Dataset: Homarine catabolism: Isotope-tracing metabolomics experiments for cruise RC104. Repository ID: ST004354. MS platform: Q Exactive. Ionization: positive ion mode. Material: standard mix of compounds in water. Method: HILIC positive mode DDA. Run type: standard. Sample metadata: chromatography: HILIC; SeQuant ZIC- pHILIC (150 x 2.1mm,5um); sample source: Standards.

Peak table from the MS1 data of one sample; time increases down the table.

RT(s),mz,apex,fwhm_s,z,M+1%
489,240.1706,8.6e3,17,-,-
490,177.9935,1.2e4,15,-,-
490,215.0887,1.0e4,19,-,-
490,98.0798,7.4e3,14,-,-
490,223.9939,7.3e3,18,-,-
490,187.1264,7.0e3,13,-,-
492,141.0369,2.4e4,11,-,-
492,351.1251,1.3e4,14,-,-
492,95.0496,1.2e4,18,-,-
492,68.0502,8.9e3,41,-,-
492,149.1172,8.2e3,10,-,-
492,212.0741,7.8e3,18,-,-
492,244.1906,7.8e3,22,-,-
492,199.1692,7.3e3,52,-,-
492,261.1432,7.1e3,7,-,-
493,279.0678,2.5e4,13,-,-
493,342.0638,9.9e3,10,-,-
493,164.0153,9.2e3,14,-,-
493,315.3005,8.7e3,22,-,-
494,243.0260,2.6e4,13,-,-
494,323.0191,1.1e4,11,-,-
494,301.0497,1.0e4,13,-,-
494,373.1070,9.4e3,14,-,-
494,108.0578,7.5e3,21,-,-
494,99.0921,7.4e3,33,-,-
496,115.0592,2.1e4,25,-,-
496,243.1009,1.4e4,18,-,-
496,203.0335,8.6e3,14,-,-
496,124.0952,7.0e3,25,-,-
496,146.0812,6.6e3,8,-,-
497,260.0376,1.5e4,13,-,-
497,244.2634,8.8e3,41,-,-
497,302.0504,7.4e3,10,-,-
499,241.9922,8.0e3,13,-,-
500,166.0498,9.0e3,11,-,-
501,220.1696,7.1e3,24,-,-
503,216.0960,8.7e3,18,-,-
504,178.9984,1.3e4,13,-,-
504,277.0165,1.2e4,18,-,-
504,240.9602,1.1e4,17,-,-
504,215.0881,7.8e3,34,-,-
504,301.0177,7.7e3,21,-,-
504,224.0562,7.3e3,20,-,-
506,200.9804,3.3e4,17,-,-
506,241.9943,1.5e4,15,-,-
506,220.0124,1.0e4,15,-,-
506,356.9768,8.8e3,13,-,-
506,708.5112,7.9e3,15,-,-
507,260.0049,1.7e4,15,-,-
507,352.0214,7.6e3,5,-,-
507,131.1624,6.7e3,30,-,-
507,237.1960,6.5e3,13,-,-
508,299.9847,8.1e3,14,-,-
510,125.0446,1.5e4,32,-,-
510,95.0495,1.3e4,11,-,-
511,139.0502,1.5e4,121,-,-
511,229.1991,1.0e4,45,-,-
513,157.1699,1.6e4,71,-,-
513,83.0559,1.2e4,20,-,-
514,115.0595,2.2e4,26,-,-
514,455.1804,1.3e4,25,-,-
514,280.1501,1.3e4,42,-,-
514,332.1926,1.2e4,20,-,-
514,112.0872,1.2e4,79,-,-
514,228.2321,1.2e4,74,-,-
514,127.0390,1.1e4,30,-,-
514,157.0971,1.1e4,24,-,-
514,200.1216,6.7e3,11,-,-
514,258.1562,6.7e3,21,-,-
515,125.0445,2.1e4,9,-,-
515,206.0774,1.8e4,33,-,-
515,206.0908,1.3e4,26,-,-
515,151.0964,1.0e4,41,-,-
515,288.0564,9.6e3,20,-,-
515,465.1687,9.0e3,19,-,-
515,283.1498,8.6e3,12,-,-
517,182.0313,3.1e4,32,-,-
517,245.0898,3.0e4,19,-,-
517,465.1826,2.1e4,15,-,-
517,307.0885,2.1e4,13,-,-
517,347.0809,1.6e4,15,-,-
517,184.0455,1.4e4,37,-,-
517,275.1753,7.5e3,13,-,-
517,242.0770,7.3e3,20,-,-
517,140.0705,7.2e3,16,-,-
518,94.0405,2.4e4,18,-,-
518,509.1599,1.8e4,13,-,-
518,225.0718,1.7e4,17,-,-
518,213.0944,1.3e4,37,-,-
518,306.0544,1.2e4,12,-,-
518,355.1357,1.1e4,17,-,-
518,285.1055,9.1e3,13,-,-
518,129.1023,9.1e3,49,-,-
518,143.1542,7.2e3,26,-,-
518,108.0567,6.9e3,13,-,-
518,165.1386,6.8e3,8,-,-
519,135.0301,2.3e4,7,-,-
519,109.0287,1.1e4,23,-,-
519,216.0954,9.1e3,11,-,-
519,364.0925,8.5e3,16,-,-
519,289.1504,7.3e3,16,-,-
519,259.1035,6.7e3,16,-,-
521,487.1649,1.5e4,9,-,-
521,245.0823,1.4e4,24,-,-
521,95.0495,1.2e4,8,-,-
521,228.0617,1.1e4,35,-,-
521,325.1603,8.1e3,30,-,-
521,183.1604,8.0e3,32,-,-
521,285.0930,6.9e3,10,-,-
521,252.1439,6.6e3,11,-,-
522,244.0666,1.8e4,34,-,-
522,99.0557,1.0e4,95,-,-
522,117.0661,8.8e3,106,-,-
522,538.2143,8.6e3,12,-,-
522,222.0240,7.6e3,12,-,-
522,96.9577,6.6e3,8,-,-
522,206.0274,6.5e3,9,-,-
523,165.0639,3.1e4,30,-,-
523,115.0601,2.1e4,16,-,-
523,84.0449,1.6e4,28,-,-
523,243.2066,1.2e4,79,-,-
523,274.0568,1.1e4,91,-,-
523,371.1285,1.1e4,35,-,-
523,224.1013,9.6e3,20,-,-
523,417.1237,8.6e3,11,-,-
523,131.0815,7.9e3,11,-,-
523,195.1229,7.2e3,40,-,-
523,560.1831,6.9e3,12,-,-
524,336.3258,1.1e4,52,-,-
524,110.0603,9.5e3,93,-,-
524,190.0498,8.7e3,74,-,-
524,168.1230,6.7e3,35,-,-
524,315.3004,6.6e3,18,-,-
526,242.2225,3.0e4,53,-,-
526,125.0445,2.5e4,18,-,-
526,179.0735,8.5e3,23,-,-
526,161.9988,8.3e3,52,-,-
526,178.0825,7.6e3,12,-,-
526,130.0499,7.2e3,10,-,-
526,396.3945,7.2e3,40,-,-
526,258.1562,6.7e3,12,-,-
527,278.1021,2.4e4,15,-,-
527,296.1261,1.5e4,20,-,-
527,97.0288,1.3e4,23,-,-
527,255.1198,1.3e4,16,-,-
527,292.1652,1.1e4,18,-,-
527,152.5424,1.0e4,15,-,-
527,273.1266,8.2e3,28,-,-
527,324.2167,7.8e3,52,-,-
529,103.0546,2.7e4,17,-,-
529,374.1021,1.9e4,15,-,-
529,249.1232,1.6e4,17,-,-
529,339.0925,1.3e4,13,-,-
529,395.1282,1.2e4,14,-,-
529,223.0501,1.2e4,17,-,-
529,129.1387,1.1e4,57,-,-
529,128.0455,1.0e4,15,-,-
529,193.1335,8.4e3,31,-,-
529,258.0765,8.1e3,18,-,-
529,142.1226,8.1e3,100,-,-
529,247.1076,7.6e3,8,-,-
530,232.0967,3.2e4,17,-,-
530,380.1064,2.7e4,19,-,-
530,178.1226,2.5e4,82,-,-
530,250.1072,2.4e4,16,-,-
530,198.1117,1.7e4,19,-,-
530,186.0913,1.5e4,9,-,-
530,240.1566,1.4e4,17,-,-
530,94.0530,1.2e4,32,-,-
530,144.0807,1.1e4,24,-,-
530,303.1059,1.1e4,9,-,-
530,151.5731,1.0e4,15,-,-
530,321.1442,9.6e3,9,-,-
530,144.1019,9.4e3,23,-,-
530,186.1852,7.8e3,17,-,-
530,379.0724,7.6e3,16,-,-
530,109.0512,7.5e3,10,-,-
531,183.0625,2.2e4,17,-,-
531,210.1097,1.9e4,17,-,-
531,325.0872,1.4e4,16,-,-
531,133.0634,1.2e4,38,-,-
531,95.0495,1.2e4,15,-,-
531,140.0151,9.2e3,20,-,-
531,333.0845,8.3e3,12,-,-
531,134.0461,7.3e3,18,-,-
531,99.0921,7.1e3,23,-,-
533,255.0449,9.7e3,20,-,-
534,141.0064,1.8e4,12,-,-
534,213.0946,1.3e4,10,-,-
534,154.0570,1.1e4,16,-,-
534,225.1457,9.4e3,20,-,-
534,112.0621,8.5e3,33,-,-
534,216.0950,8.5e3,10,-,-
535,80.9484,9.6e3,10,-,-
535,88.0892,6.7e3,14,-,-
537,83.0659,1.4e4,11,-,-
537,180.9989,9.4e3,9,-,-
538,115.0592,2.6e4,33,-,-
538,359.1382,7.1e3,18,-,-
539,128.1071,7.3e3,38,-,-
541,102.5359,1.1e4,40,-,-
541,144.1382,9.6e3,47,-,-
541,90.0554,6.7e3,24,-,-
541,131.1624,6.6e3,21,-,-
542,135.1016,1.1e4,104,-,-
542,272.1425,8.8e3,16,-,-
542,216.0946,7.9e3,44,-,-
542,358.2010,7.8e3,38,-,-
542,223.0208,7.7e3,9,-,-
542,151.0117,6.6e3,8,-,-
543,115.0593,2.7e4,21,-,-
543,207.0590,1.2e4,91,-,-
543,165.1385,7.6e3,11,-,-
543,324.2167,7.4e3,24,-,-
545,185.0771,2.1e4,94,-,-
545,82.8657,6.8e3,8,-,-
546,239.9762,1.5e4,21,-,-
548,83.0558,1.1e4,7,-,-
549,157.0317,1.9e4,9,-,-
549,261.0552,1.6e4,17,-,-
549,399.0916,8.1e3,14,-,-
549,187.1263,7.7e3,33,-,-
551,182.0481,2.3e4,17,-,-
551,262.0527,1.9e4,15,-,-
551,364.9984,1.5e4,20,-,-
551,374.0534,1.3e4,14,-,-
551,235.0059,1.3e4,19,-,-
551,333.0394,1.1e4,7,-,-
551,193.9884,1.0e4,17,-,-
551,396.9699,9.7e3,11,-,-
551,288.2895,8.4e3,45,-,-
551,221.0260,8.4e3,14,-,-
551,220.0291,8.2e3,15,-,-
551,300.9982,7.1e3,15,-,-
552,311.0575,2.6e4,13,-,-
552,95.0496,1.4e4,22,-,-
552,175.0549,8.1e3,13,-,-
552,197.0591,7.4e3,11,-,-
552,188.0917,6.6e3,10,-,-
553,242.0443,3.1e4,20,-,-
553,300.0348,2.1e4,18,-,-
553,276.0324,1.8e4,17,-,-
553,299.0007,1.8e4,21,-,-
553,201.0903,1.8e4,16,-,-
553,179.0484,1.5e4,15,-,-
553,355.0088,1.5e4,15,-,-
553,259.0208,1.4e4,22,-,-
553,141.0657,1.2e4,20,-,-
553,217.9943,1.1e4,15,-,-
553,141.0139,8.2e3,43,-,-
553,316.0122,6.9e3,18,-,-
555,199.9963,2.4e4,21,-,-
555,215.0815,1.5e4,18,-,-
555,226.1801,1.2e4,7,-,-
555,180.0102,9.0e3,13,-,-
555,344.0244,8.8e3,19,-,-
555,242.0110,8.2e3,8,-,-
555,708.5108,7.2e3,18,-,-
556,131.1179,1.3e4,86,-,-
556,145.0688,8.9e3,10,-,-
557,217.0880,1.5e4,8,-,-
557,213.0943,1.2e4,19,-,-
559,140.0177,1.2e4,9,-,-
559,223.0208,1.1e4,32,-,-
559,74.0330,1.1e4,18,-,-
560,115.0596,2.6e4,24,-,-
560,358.2010,7.4e3,22,-,-
560,198.0095,7.4e3,40,-,-
562,60.0579,1.0e4,6,-,-
562,149.1171,7.7e3,31,-,-
563,259.0081,1.3e4,14,-,-
563,165.0303,1.1e4,51,-,-
563,144.0518,7.9e3,26,-,-
563,163.0753,6.7e3,22,-,-
565,95.0495,1.5e4,7,-,-
565,215.0889,1.2e4,13,-,-
565,229.1991,9.1e3,43,-,-
565,222.0241,7.2e3,24,-,-
566,181.0477,1.4e4,66,-,-
566,60.0579,1.2e4,11,-,-
566,245.1065,1.1e4,29,-,-
566,109.0763,8.5e3,100,-,-
566,258.1562,7.5e3,14,-,-
566,158.1175,7.3e3,14,-,-
566,209.0702,7.2e3,29,-,-
566,101.9846,7.0e3,14,-,-
566,188.0918,7.0e3,19,-,-
567,285.0957,2.3e4,17,-,-
567,216.0964,1.0e4,36,-,-
567,239.1423,8.3e3,81,-,-
567,304.2480,7.4e3,31,-,-
567,74.5312,7.3e3,29,-,-
567,112.0621,6.7e3,16,-,-
569,342.1519,1.9e4,24,1,28
569,226.1072,1.1e4,88,-,-
569,176.1433,8.7e3,58,-,-
569,128.0707,6.5e3,14,-,-
570,153.0536,2.9e4,19,-,-
570,153.0406,2.8e4,18,-,-
570,808.1314,2.7e4,15,1,44
570,95.0493,1.6e4,6,-,-
570,387.0870,1.3e4,18,-,-
570,390.1187,1.2e4,15,-,-
570,425.0833,9.4e3,17,-,-
572,404.5703,2.6e4,18,-,-
572,322.0546,1.7e4,24,-,-
572,94.0529,8.9e3,47,-,-
573,165.0508,2.1e4,17,-,-
573,439.1013,8.6e3,18,-,-
574,116.0021,1.3e4,67,-,-
574,389.1234,1.2e4,18,-,-
574,164.0336,7.9e3,12,-,-
575,261.1433,8.9e3,14,-,-
575,198.0171,8.8e3,69,-,-
575,179.0637,7.6e3,47,-,-
575,148.0968,7.5e3,23,-,-
575,164.6112,7.3e3,39,-,-
575,108.0576,7.2e3,47,-,-
575,168.1229,6.6e3,18,-,-
577,116.1266,1.5e4,39,-,-
577,133.0981,1.2e4,12,-,-
577,167.0431,9.6e3,18,-,-
577,98.9951,8.8e3,9,-,-
578,311.9660,1.1e4,50,-,-
578,296.0456,6.6e3,14,-,-
580,180.0729,1.9e4,10,-,-
580,184.0567,1.8e4,30,-,-
580,520.1079,1.5e4,20,-,-
580,167.0614,1.2e4,49,-,-
580,142.0480,1.1e4,36,-,-
580,112.0953,1.1e4,79,-,-
580,273.1266,1.1e4,22,-,-
580,185.0259,9.5e3,24,-,-
580,324.2168,8.5e3,18,-,-
580,118.0351,8.0e3,48,-,-
581,479.0935,1.9e4,19,-,-
581,131.0815,1.0e4,39,-,-
581,166.9801,7.3e3,8,-,-
582,158.9860,1.8e4,59,-,-
582,168.0688,9.0e3,102,-,-
584,95.0491,2.1e4,13,-,-
584,270.0111,1.2e4,33,-,-
584,192.1746,9.8e3,18,-,-
584,122.6884,9.5e3,18,-,-
584,102.0223,8.3e3,30,-,-
585,240.0328,2.7e4,9,-,-
585,280.0128,1.9e4,15,-,-
585,316.1119,1.5e4,15,-,-
585,104.1073,1.2e4,23,-,-
585,179.9967,1.1e4,19,-,-
586,267.9763,1.8e4,36,-,-
586,224.0365,1.8e4,12,-,-
586,245.0954,1.8e4,5,-,-
586,151.0351,1.4e4,14,-,-
586,88.1126,9.8e3,107,-,-
588,162.9844,1.8e4,87,-,-
588,459.1172,1.7e4,20,-,-
588,219.9893,1.6e4,18,-,-
588,226.1036,1.5e4,48,-,-
588,91.0547,1.4e4,9,-,-
588,168.0254,1.3e4,16,-,-
588,223.0964,1.2e4,20,-,-
588,91.0422,1.2e4,12,-,-
588,173.1284,1.1e4,9,-,-
588,98.9846,9.1e3,42,-,-
589,223.9865,2.1e4,30,-,-
589,140.9972,2.0e4,8,-,-
589,201.0389,1.9e4,38,-,-
590,95.0474,2.9e4,15,-,-
590,66.0345,2.6e4,16,-,-
590,106.0380,1.6e4,8,-,-
590,102.0553,1.4e4,11,-,-
590,289.1757,1.4e4,27,-,-
590,95.0495,1.4e4,9,-,-
591,115.0602,3.2e4,17,-,-
591,105.0450,3.2e4,16,-,-
591,132.0840,2.6e4,15,-,-
591,244.1178,2.3e4,31,-,-
591,187.1440,2.2e4,98,-,-
591,92.0711,2.2e4,21,-,-
591,164.1362,1.7e4,9,-,-
591,396.9696,1.5e4,14,-,-
593,120.9724,3.1e4,110,-,-
593,328.9776,2.3e4,16,-,-
593,359.1384,2.3e4,22,-,-
593,238.9880,2.0e4,17,-,-
594,241.0187,2.9e4,20,-,-
594,447.1456,1.5e4,36,-,-
595,102.0917,2.5e4,20,-,-
595,195.0878,2.3e4,165,-,-
595,240.0220,2.1e4,16,-,-
595,329.2797,1.9e4,8,-,-
595,137.9803,1.8e4,23,-,-
595,239.9847,1.8e4,10,-,-
597,142.9218,2.8e4,10,-,-
597,132.0798,2.4e4,9,-,-
597,132.2431,2.3e4,11,-,-
597,74.0607,2.1e4,15,-,-
598,483.2294,3.4e4,15,-,-
598,131.9603,2.6e4,15,-,-
